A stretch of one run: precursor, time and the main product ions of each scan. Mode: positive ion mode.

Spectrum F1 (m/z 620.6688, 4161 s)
- Dominant (40-100%): 602.7928, 603.7832

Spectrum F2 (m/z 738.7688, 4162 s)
- Dominant (40-100%): 720.8169
- Intermediate (10-40%): 378.3431, 607.8469, 631.8571, 673.9128, 679.0776, 680.7172, 682.7676, 703.8000, 721.7791

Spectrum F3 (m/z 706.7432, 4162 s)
- Dominant (40-100%): 184.0728, 706.7442
- Minor (0-10%): 95.0855, 109.1010, 123.1166, 124.9997, 284.2937, 366.3749, 394.4035, 688.7298

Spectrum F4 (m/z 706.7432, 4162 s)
- Dominant (40-100%): 671.8085
- Intermediate (10-40%): 653.7852, 688.8503, 689.8064
- Minor (0-10%): 184.0495, 622.8178, 632.8588, 672.5925, 687.8627

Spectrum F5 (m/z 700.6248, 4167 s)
- Dominant (40-100%): 682.8427, 683.7189
- Intermediate (10-40%): 554.6930, 568.7955, 569.7716, 642.7507, 681.9079
- Minor (0-10%): 567.7716, 572.7686, 641.7943

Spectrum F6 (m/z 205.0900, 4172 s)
- Dominant (40-100%): 135.1434, 148.9983, 177.2038, 187.0714
- Intermediate (10-40%): 121.0504, 146.0943, 147.1779, 163.0631, 164.1909, 169.1838

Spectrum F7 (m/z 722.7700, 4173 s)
- Dominant (40-100%): 687.8470, 704.8993, 705.8274
- Intermediate (10-40%): 669.8046, 703.7793
- Minor (0-10%): 364.2922, 647.8417, 662.8025, 664.7789, 686.9708

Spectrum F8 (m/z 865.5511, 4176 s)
- Dominant (40-100%): 473.5417, 491.5624
- Intermediate (10-40%): 340.0275, 806.7926, 847.9397, 848.6724
- Minor (0-10%): 492.2413, 552.7966, 805.7025, 846.9758

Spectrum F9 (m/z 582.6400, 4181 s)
- Dominant (40-100%): 564.0083
- Minor (0-10%): 352.6808, 353.6896

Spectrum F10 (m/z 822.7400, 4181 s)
- Dominant (40-100%): 184.0727, 551.4919
- Intermediate (10-40%): 522.4576, 523.4619, 548.4733, 549.4794, 550.4893, 576.5048, 577.5078
- Minor (0-10%): 524.4734

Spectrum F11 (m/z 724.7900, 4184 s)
- Dominant (40-100%): 706.8518
- Intermediate (10-40%): 688.8507, 689.8254
- Minor (0-10%): 361.4081, 364.2772, 593.7487, 607.8395, 669.7476, 706.0420, 707.7473

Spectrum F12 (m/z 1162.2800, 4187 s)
- Dominant (40-100%): 580.6376, 581.6404, 582.6436

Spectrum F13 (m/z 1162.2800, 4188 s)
- Dominant (40-100%): 580.8781, 581.7634, 582.6652

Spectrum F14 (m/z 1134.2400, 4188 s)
- Dominant (40-100%): 552.6062, 553.6093, 554.6128, 580.6374, 581.6403, 582.6436
- Intermediate (10-40%): 296.3303, 297.3336
- Minor (0-10%): 324.3615, 325.3636

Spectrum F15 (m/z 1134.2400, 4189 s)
- Dominant (40-100%): 552.7452, 553.7402, 554.7170, 580.8220, 581.7587, 582.7255

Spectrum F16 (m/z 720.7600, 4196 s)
- Dominant (40-100%): 184.0727
- Minor (0-10%): 109.1005, 111.1165, 123.1172, 155.1173, 170.1408, 268.2996, 298.3094, 607.6580, 702.7508

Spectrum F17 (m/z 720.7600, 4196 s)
- Dominant (40-100%): 702.9929, 703.8398
- Intermediate (10-40%): 685.8447
- Minor (0-10%): 184.0451, 353.4342, 395.4825, 451.5316, 606.7850, 607.7791, 702.0300

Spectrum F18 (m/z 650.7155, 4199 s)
- Dominant (40-100%): 633.8197
- Intermediate (10-40%): 295.3432, 633.0161
- Minor (0-10%): 153.0905, 398.4870, 632.1508

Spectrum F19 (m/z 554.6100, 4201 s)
- Dominant (40-100%): 554.6131
- Intermediate (10-40%): 296.3307, 297.3341, 535.5995
- Minor (0-10%): 298.3373, 300.3254, 301.3285, 536.6031

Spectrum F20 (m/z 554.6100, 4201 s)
- Dominant (40-100%): 535.8815
- Minor (0-10%): 536.8803

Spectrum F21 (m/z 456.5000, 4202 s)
- Dominant (40-100%): 301.3286, 302.3317
- Intermediate (10-40%): 300.3253, 329.3597, 330.3630
- Minor (0-10%): 106.8934, 283.3181, 284.3170, 311.3535, 312.3483

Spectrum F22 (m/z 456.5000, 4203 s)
- Dominant (40-100%): 301.3465, 302.3234
- Intermediate (10-40%): 300.3507
- Minor (0-10%): 302.9507

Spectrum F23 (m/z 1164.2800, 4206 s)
- Dominant (40-100%): 581.6404, 582.6436, 583.6471
- Intermediate (10-40%): 580.6367, 584.6503

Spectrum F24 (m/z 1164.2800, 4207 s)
- Dominant (40-100%): 581.7739, 582.7523, 583.7422
- Intermediate (10-40%): 580.8737, 584.7371

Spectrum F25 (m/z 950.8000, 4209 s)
- Dominant (40-100%): 580.7721, 603.6740, 604.6639, 605.6438, 933.9259
- Intermediate (10-40%): 581.7769, 650.6480, 651.6470, 932.9677
- Minor (0-10%): 628.6857

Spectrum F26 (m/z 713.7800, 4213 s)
- Dominant (40-100%): 582.6434
- Intermediate (10-40%): 132.1379, 581.6400
- Minor (0-10%): 109.1010, 123.1167, 133.1413, 580.6375, 695.7343

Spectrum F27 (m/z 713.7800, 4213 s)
- Dominant (40-100%): 581.8085, 582.7478
- Intermediate (10-40%): 580.8333
- Minor (0-10%): 583.4706, 694.8755, 695.8341

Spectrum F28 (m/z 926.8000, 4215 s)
- Dominant (40-100%): 909.9467
- Intermediate (10-40%): 577.6628, 578.6584, 579.6581, 626.6759, 627.7012, 652.6838, 653.6942, 909.0321
- Minor (0-10%): 599.7548

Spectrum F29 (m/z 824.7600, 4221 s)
- Dominant (40-100%): 524.6142, 525.6115, 550.6544, 551.6310, 552.6339, 553.6388, 579.6437
- Intermediate (10-40%): 549.6388, 578.6782, 807.9036

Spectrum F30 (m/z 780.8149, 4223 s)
- Dominant (40-100%): 392.3923, 745.7783, 762.8374, 763.8022
- Intermediate (10-40%): 184.0437, 639.6644, 715.9263, 721.6797, 722.8906, 761.8513

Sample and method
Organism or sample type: Homo sapiens
Acquired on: LTQ Orbitrap Velos
Time: 24 h
Treatment: icMERS-CoV infection
Method: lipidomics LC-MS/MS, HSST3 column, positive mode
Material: primary lung fibroblasts
Study: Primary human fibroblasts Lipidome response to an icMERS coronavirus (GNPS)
